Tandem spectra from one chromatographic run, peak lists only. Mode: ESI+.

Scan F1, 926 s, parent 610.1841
418.9963 20
415.0377 9
400.9855 23
373.0805 2
359.0296 3
355.0708 100
344.9771 16
341.0169 1
339.0384 2
326.9645 2
299.0623 53
285.0102 98
283.0302 2
281.0517 24
268.9789 4
266.9993 8
239.0954 37
225.0434 8
221.0847 44
167.0558 17
149.0452 43
91.0581 2

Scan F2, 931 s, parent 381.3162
363.2955 100
353.3057 4
349.1678 24
345.3063 7
339.2430 4
335.3888 9
325.2565 7
323.2268 9
321.2755 7
307.1235 7
299.2416 5
293.1936 5
283.2858 5
281.2469 9
273.2601 4
267.2144 5
261.0939 12
259.1366 18
255.2301 18
253.1766 16
247.0354 5
245.1342 9
241.2025 8
239.1793 7
227.1678 8
215.1390 5
213.2064 10
207.1595 4
201.0918 9
199.1693 7
187.1845 5
175.0755 8
173.1174 5
161.1321 5
159.0699 6
109.0904 4

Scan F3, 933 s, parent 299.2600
282.2667 42
281.1645 100
279.1848 3
271.2843 33
270.3340 3
269.2729 3
267.3349 5
264.3078 8
263.2729 16
257.2459 14
255.3039 4
253.1740 6
243.0692 28
239.1536 28
235.1751 4
228.9904 5
225.1417 5
223.2007 3
221.1334 30
217.1521 6
215.1004 26
203.2016 6
201.1045 3
199.7750 2
199.0858 39
195.2260 6
187.2346 3
179.1227 4
177.1409 8
173.2029 4
169.2136 5
166.9654 7
137.1561 3
135.1374 13
122.9934 4
105.0768 11

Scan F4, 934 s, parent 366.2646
349.2058 65
348.2341 100
338.2925 7
335.2625 4
334.3358 5
331.1826 6
330.2407 6
329.1605 6
322.1159 4
321.2112 4
320.2160 12
319.2852 33
313.3146 5
312.2768 5
311.2818 7
310.2217 6
308.2983 18
307.3047 15
306.3633 19
304.9543 7
302.1902 4
293.2030 5
292.3095 7
289.2725 6
288.2667 5
282.2588 5
256.2767 4
249.1145 5
244.0406 4
226.0956 16
212.1085 4
195.1898 12
193.0630 7
159.1524 4
149.0673 11
123.9435 4

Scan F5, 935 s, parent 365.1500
348.1503 12
347.2516 100
346.4258 7
337.2621 4
333.2719 3
329.3406 10
323.3357 4
322.3223 5
321.3520 3
319.2346 15
309.2237 8
307.2592 28
305.3147 38
291.2742 8
287.1936 4
283.2517 3
277.3042 3
265.2342 3
263.2696 6
261.1522 4
259.2281 4
253.2325 4
247.2790 3
245.1589 11
243.1830 7
239.2685 4
231.2428 4
225.1667 3
221.2675 4
215.1599 4
211.0825 3
207.2160 3
201.1093 7
177.1526 3
137.1149 3
109.1298 3

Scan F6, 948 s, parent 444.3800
427.3258 100
426.3526 40
425.6939 18
409.4034 13
400.3459 11
399.3954 14
325.2689 13
324.1704 37
323.2077 22
322.2383 11

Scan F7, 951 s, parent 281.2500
264.1884 3
263.2128 100
253.2577 3
245.2361 16
239.1821 4
235.1762 8
225.1334 4
223.1680 6
221.2409 4
211.1458 3
207.0854 13
206.0949 4
205.2593 5
199.1689 2
197.2419 2
193.2345 3
185.2035 2
183.1239 3
181.1356 1
175.1402 1
169.0860 2
167.1819 1
165.0829 2
163.1347 3
161.0630 2
151.0535 2
150.0938 2
149.1702 3
141.1606 1
138.9647 2
137.0988 2
135.1024 2
125.1237 2
123.1198 3
109.1080 2
105.1016 2

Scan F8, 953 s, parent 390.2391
372.2803 2
362.2532 4
307.1600 18
306.2051 100
223.1219 3

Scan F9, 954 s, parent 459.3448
442.2699 22
441.3428 46
427.1637 4
424.4253 3
423.3069 5
418.3374 2
413.2856 8
403.2360 100
402.3444 3
401.4137 9
399.0852 7
397.2481 3
396.3355 2
389.2651 3
387.2725 3
385.1198 2
375.3357 3
371.0669 4
361.3542 2
357.2397 4
353.2187 2
339.2543 14
337.2068 4
333.2726 2
321.2520 7
317.2181 2
309.2250 2
301.1806 3
299.2303 2
295.1074 3
283.2028 2
269.1511 3
223.1755 2
217.2576 2
195.1479 2
177.1760 2

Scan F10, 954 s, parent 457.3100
386.3413 100
369.2178 19
337.1565 25
337.1226 19
314.6775 15
299.1586 24
295.2626 19
292.8788 21
274.1165 19
232.1420 18
209.9925 22
199.0728 34
165.9915 24
114.0896 18
105.0338 78
91.0542 25

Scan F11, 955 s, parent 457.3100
457.3141 81
440.3285 8
439.3380 45
438.3933 5
425.2997 4
422.3967 2
421.3223 4
411.3551 2
404.3058 3
401.2365 4
400.2509 4
399.2679 100
397.2479 12
394.4150 2
386.4307 28
385.4752 5
384.3903 12
383.2993 4
381.3229 2
379.3317 2
378.6638 2
371.3185 2
367.2929 2
366.4344 2
361.3732 2
353.1842 2
341.2473 3
337.2223 5
331.2266 2
327.2302 2
325.2217 3
309.3206 3
294.9537 3
265.2021 2
255.1075 2
251.1641 3

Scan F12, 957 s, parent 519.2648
501.3511 100
424.4490 50
383.1392 47
367.8468 40
351.1402 54
341.0356 38
279.1017 53
222.1596 36
217.0173 37
210.7552 42
195.1015 38
194.7806 44
145.9960 37
106.8910 46
103.9533 31

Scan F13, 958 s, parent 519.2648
503.1762 18
502.3373 17
501.2748 100
491.4243 5
488.7388 5
487.2660 6
483.4482 11
476.8301 4
473.4362 8
461.2670 20
460.2921 7
459.2907 13
455.3021 3
443.2487 7
435.2464 7
431.2999 6
418.2749 10
397.2588 4
396.0544 7
389.3730 5
383.0590 13
365.2185 7
363.4458 6
358.2668 5
351.1501 12
329.2314 4
313.2110 6
303.3237 4
281.2437 12
279.2563 6
261.1442 5
260.1943 4
257.1627 5
247.1122 9
197.0848 3
189.1860 4

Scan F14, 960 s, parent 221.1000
203.1302 100
193.7754 6
193.0394 62
186.2365 1
178.0890 1
177.0909 3
175.1661 15
167.0083 1
165.2129 21
164.2101 3
163.2100 2
161.9618 2
161.2116 16
159.0805 3
155.1021 1
152.0231 1
151.1680 5
149.0720 4
147.1301 3
143.0885 30
137.0864 1
133.1197 2
129.0345 13
123.1371 14
121.1232 4
117.0978 12
105.1258 8
101.0053 2
99.0921 11
91.0471 5
89.0934 2
86.0195 1
80.9019 3

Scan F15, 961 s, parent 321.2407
303.9542 4
303.2270 100
293.3250 19
289.1524 7
285.2767 8
279.3303 6
275.3192 9
265.2884 7
263.3159 6
262.3087 3
257.3071 4
253.1786 3
251.2733 5
247.2155 3
245.1747 4
243.1559 11
237.1838 4
235.2202 3
233.2476 6
223.2610 3
221.2679 3
219.0776 4
217.2325 14
197.9441 4
195.1250 6
189.2048 4
183.0966 3
179.2288 4
167.2060 3
165.0716 7
163.1486 4
151.1064 4
149.1171 5
138.1804 4
123.0679 6
105.1349 3

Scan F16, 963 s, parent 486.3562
477.6517 3
470.1922 10
469.3652 46
468.3319 36
458.3711 3
455.1859 3
454.3949 3
451.5054 8
445.2940 4
444.2656 7
442.3193 5
440.6788 4
428.3594 5
427.2838 8
426.3920 4
425.6572 7
423.0979 7
411.2975 5
409.3066 5
405.4312 3
402.3850 3
401.2528 3
399.2964 100
397.4652 3
393.4340 3
383.3536 5
367.2250 6
363.2506 4
354.3417 8
353.3758 4
349.4122 3
325.3467 4
308.2807 4
292.2806 3
229.0009 4
132.0926 5

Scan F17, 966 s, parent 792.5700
775.6934 5
774.5464 8
756.7227 2
734.6382 1
732.5364 1
730.5256 1
718.7539 1
716.3312 1
707.5925 1
694.6786 2
608.4438 2
607.6403 100
606.7510 21
605.6882 16
584.0264 1
465.1443 1

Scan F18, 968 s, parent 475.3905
466.0937 4
459.3627 8
458.2668 38
457.3661 100
456.4904 5
443.3587 3
440.3225 11
439.3280 12
434.2930 3
429.3338 6
419.2902 11
417.4133 6
415.2973 10
413.3206 4
401.1131 3
399.4418 4
387.3098 8
376.3725 14
375.2664 5
371.3413 5
364.4162 4
362.3766 4
355.2526 12
349.3522 3
343.3463 3
339.3153 66
337.2794 6
322.6782 3
321.2197 7
269.3183 3
261.2323 4
239.2303 4
237.2351 5
211.0800 5
162.9112 3
155.0698 7

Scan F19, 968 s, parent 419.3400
401.3332 20
383.3223 100
381.3151 8
373.2559 8
365.3127 7
360.8397 5
335.1918 15
334.1871 5
327.2603 8
318.1879 5
317.1884 3
316.1844 2
301.2440 2
273.2112 3
271.1966 14
270.1936 12
269.1917 6
257.1818 4
256.1766 3
233.1546 7
206.1987 3
204.1825 2
179.1340 4
178.1311 12
177.1275 8
170.1416 11
169.1337 4
150.1373 2
149.1335 2
148.1206 2
111.1168 3
109.1014 4
105.0704 3
98.0685 8
97.0651 14
95.0855 3

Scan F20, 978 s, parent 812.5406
796.5723 1
795.7393 23
794.6709 8
790.1119 1
777.0238 2
770.0289 1
759.5377 1
753.6597 1
752.8735 2
738.5129 2
737.1135 1
726.6650 1
725.5977 99
718.7244 1
715.7004 1
714.6588 42
681.4104 1
645.6494 7
635.3843 1
627.6914 64
606.6230 2
605.6946 100
594.4578 1
548.3765 2
546.4722 1
530.5566 4
528.3606 4
511.3880 1
474.3741 1
454.2943 4
394.9788 1
208.9745 2
207.9825 74

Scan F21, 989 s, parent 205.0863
203.1721 23
201.0349 6
196.7661 12
192.9210 5
191.8666 3
165.8032 8
164.0024 17
159.2012 8
149.0107 100
147.1450 13
88.0919 12
59.9958 6

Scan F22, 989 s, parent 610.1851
489.0566 2
418.9960 8
415.0374 10
400.9853 10
373.0814 2
355.0706 100
344.9771 5
299.0621 23
285.0100 28
281.0515 11
266.9996 2
239.0952 17
225.0432 3
221.0846 24
167.0557 6
149.0451 15

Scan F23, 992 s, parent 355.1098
338.3565 5
337.2809 51
325.2072 2
323.3030 3
319.3619 4
309.2866 13
299.2084 44
298.3518 3
297.2425 3
295.3006 8
287.1413 100
281.2919 24
277.2130 4
267.0532 14
263.2976 15
255.1356 5
251.2112 3
239.1947 2
237.2282 4
235.2123 7
233.1732 13
231.1548 18
225.2279 2
215.2067 2
211.2310 3
209.1709 3
207.1266 3
205.2587 3
197.2256 2
185.2108 2
179.2245 2
175.2081 4
155.1873 2
151.0598 4
105.0714 2
97.1355 2

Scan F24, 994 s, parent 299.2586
283.0352 7
282.2863 73
281.2689 100
280.2797 3
271.3183 57
270.3297 2
264.2388 4
263.2334 9
257.2403 10
253.2861 11
243.1742 17
241.2497 8
239.1076 15
237.2878 3
225.2686 7
224.0229 4
223.2461 3
221.1525 61
220.2192 33
211.0843 4
207.1689 4
205.9382 3
199.1012 18
197.0130 4
195.0358 5
194.1713 4
193.1445 14
183.1721 7
182.0704 4
168.1435 4
167.1269 4
165.1227 3
155.1040 3
145.0926 12
117.0735 5
105.0202 32

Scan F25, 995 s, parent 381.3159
364.1751 6
363.2935 100
345.3996 5
339.3380 5
335.2511 6
325.2442 11
323.3121 11
321.2863 9
311.2762 4
307.2635 6
299.2546 6
297.2822 10
293.2634 5
285.2313 7
283.2004 8
273.2719 4
271.2149 10
269.1745 29
259.1495 12
257.1892 6
255.1579 33
253.2626 4
251.1872 4
245.2869 8
243.2487 4
241.1303 4
237.1447 8
229.1953 8
227.1211 5
217.1194 10
215.0964 8
205.2335 11
203.2227 6
201.1276 6
191.1835 7
177.0769 9

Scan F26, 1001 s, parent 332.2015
325.6926 39
319.1534 43
316.7235 41
307.7656 38
290.2489 100
222.8989 45
203.8572 42
195.9331 38
169.1702 40
169.0846 59
161.1420 31

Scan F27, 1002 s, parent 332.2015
315.1967 69
314.1674 100
297.1875 35
296.2949 6
290.2416 26
288.2540 18
287.2779 6
286.2652 4
280.2676 4
277.2762 3
274.8581 9
272.9876 5
272.1897 5
257.2398 4
255.1343 5
248.1878 15
247.0745 4
246.1342 3
244.1851 4
234.2006 3
230.2160 3
227.1732 4
226.2558 6
225.0596 5
222.1031 4
219.1619 25
216.8705 4
212.1982 3
211.1186 5
210.2183 3
209.0896 4
180.1724 4
171.1068 4
149.8297 5
149.0747 5
133.9504 3

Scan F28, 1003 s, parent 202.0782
198.1096 3
185.1193 17
184.2387 100
174.1025 6
173.1202 1
161.0235 8
160.1019 9
159.1214 11
156.0838 4
143.0734 3
142.1632 22
141.1540 49
129.0379 3
114.0652 4
88.0188 2

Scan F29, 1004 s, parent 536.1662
503.1090 3
476.8706 6
451.8631 1
417.8572 5
415.0372 42
359.0293 17
358.8450 1
355.0701 2
344.9771 18
341.0184 6
326.9668 3
320.9204 1
299.0623 100
281.0517 47
239.0951 7
225.0432 3
223.0640 11
221.0848 8
167.0557 18
149.0452 45

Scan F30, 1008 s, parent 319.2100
302.2555 3
301.2385 62
291.2274 4
287.1556 6
283.1938 5
277.2329 5
273.3029 10
263.1042 95
261.1864 9
259.2472 4
249.2324 2
243.1194 2
241.0041 2
235.2373 3
219.1520 4
217.1653 2
206.9875 14
205.2621 3
203.1987 2
197.1361 100
195.1325 2
191.2116 2
189.1971 3
183.1557 2
181.2091 4
179.1477 8
177.1879 2
169.2186 5
165.1452 6
161.1723 4
151.1228 7
149.1464 8
139.1070 3
137.1010 10
135.1791 6
123.1569 2

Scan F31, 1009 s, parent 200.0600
183.2349 1
182.2329 7
181.1547 6
177.1834 2
159.0803 2
158.1678 100
154.1406 1
153.1911 1
141.0706 3
140.0477 14
139.1337 11

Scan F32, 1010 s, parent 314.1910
298.2857 46
297.2580 63
289.9512 1
279.2983 4
273.2462 3
271.2632 1
269.1893 6
260.0400 2
259.2060 10
257.0878 4
255.3208 5
221.1880 2
220.1435 20
219.2096 12
217.1845 3
215.1664 1
209.2079 2
205.2435 1
197.1361 2
195.2273 6
193.1409 19
191.1156 3
189.1942 2
185.1946 1
181.1912 3
173.1185 2
172.1158 1
168.1783 2
163.1613 1
149.0477 2
142.0646 1
138.0530 2
121.1155 4
117.8354 1
117.0920 100
105.0256 1

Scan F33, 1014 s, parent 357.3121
340.2759 27
339.2228 100
329.3388 4
325.2286 5
323.1795 3
321.2058 11
315.0528 13
311.3018 3
301.2375 7
297.2549 4
287.1931 2
283.2578 10
281.2584 3
279.3208 3
269.1076 2
265.3329 11
257.2573 2
251.2685 3
247.2955 3
245.1277 9
237.1854 19
235.1055 6
233.2589 3
228.1851 8
227.1948 8
225.1682 4
221.1752 2
219.1175 7
217.1544 5
209.1076 4
207.1265 2
203.0907 2
195.1329 3
167.1257 2
115.1260 2
105.0960 3

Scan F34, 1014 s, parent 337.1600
320.2368 3
319.3126 100
309.2770 4
307.3747 2
301.2798 13
295.2935 9
281.1242 10
279.2558 5
277.2724 4
276.2791 5
267.2886 1
263.2641 5
261.3033 1
259.2044 7
253.2154 1
251.3102 2
235.2312 3
233.2540 4
231.2434 5
223.1149 2
221.2215 3
217.2562 3
215.1914 1
207.1901 5
205.1505 3
195.1997 2
193.1668 3
191.2440 4
181.1618 3
179.1710 3
125.0563 2
123.1418 2
121.1503 2
109.0946 3
107.0918 2
105.0741 3

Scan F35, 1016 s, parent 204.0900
202.0670 100
201.0714 8
200.1127 78
199.1269 19
198.1519 25
197.0916 6
196.0300 4
195.0087 3
187.0509 7
186.0821 3
169.0851 6
167.8002 2
145.1613 2
144.1585 13

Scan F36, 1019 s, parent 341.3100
323.2064 14
305.2799 2
300.2503 1
299.2163 65
285.1284 9
283.1212 1
281.2415 100
263.2559 3
247.1678 1
245.2213 2
223.0857 8
221.1168 3
219.1697 3
167.0795 2
105.0749 1

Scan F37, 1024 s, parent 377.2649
360.1570 10
359.2690 100
349.3912 3
345.2759 2
342.2584 3
341.3264 10
335.2655 6
333.2810 2
332.2299 2
331.3064 7
321.2003 8
319.3436 6
317.1226 5
303.2412 6
301.3362 4
299.2251 3
293.2155 4
291.2791 2
288.3185 2
267.1409 2
265.1909 3
255.2037 3
251.1056 2
249.3114 2
247.1746 3
237.1220 3
235.0838 2
233.2063 2
207.1669 3
205.2265 3
179.1963 2
173.1787 2
169.1385 2
155.1290 2
149.1107 3
123.1256 7

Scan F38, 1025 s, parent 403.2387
394.3911 3
386.1902 19
385.3293 100
375.3326 6
371.1973 3
368.1506 9
367.3008 15
361.2090 4
357.2827 8
347.2027 14
345.2775 7
343.1846 12
340.1891 3
339.2220 3
329.1577 17
325.2193 4
319.2299 5
318.0054 3
306.2135 3
299.1988 6
298.3690 4
297.1806 5
289.2919 4
285.0514 4
284.3368 7
283.3000 16
271.1375 10
263.2558 4
255.1713 5
245.1485 6
233.0803 4
197.0587 4
191.0855 4
183.0539 3
166.0874 5
149.0294 4

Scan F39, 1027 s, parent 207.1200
203.1344 2
189.1347 11
179.1891 1
163.1769 3
149.1419 2
147.1679 1
129.0483 100
115.1379 1
101.1091 3
91.0837 42
83.0887 1

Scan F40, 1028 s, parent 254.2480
237.1826 30
236.1872 100
224.2191 67
219.2286 11
218.1816 4
212.1495 6
209.2048 3
208.1208 5
195.2136 24
183.8149 2
183.1565 17
179.1069 5
172.2111 3
168.0294 3
156.0493 3
155.1943 3
153.1312 3
152.1799 8
151.1694 5
140.1697 3
137.1174 7
135.1388 4
127.0830 3
126.0566 3
124.0925 4
121.0918 5
114.0311 10
110.1301 5
109.1128 5
100.0701 6
97.1318 6
96.1325 3
95.1040 5
84.1007 4
83.0729 5
69.0401 4

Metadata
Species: Homo sapiens
MS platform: LTQ Orbitrap Velos
Preparation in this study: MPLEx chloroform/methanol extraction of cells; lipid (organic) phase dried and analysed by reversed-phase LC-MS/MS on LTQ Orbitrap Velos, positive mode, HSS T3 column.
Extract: MPLEx chloroform/methanol, lipid phase
Method: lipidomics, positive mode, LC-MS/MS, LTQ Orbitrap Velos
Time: 0 h
Treatment: mock infection
Material: primary human airway epithelial cells
Data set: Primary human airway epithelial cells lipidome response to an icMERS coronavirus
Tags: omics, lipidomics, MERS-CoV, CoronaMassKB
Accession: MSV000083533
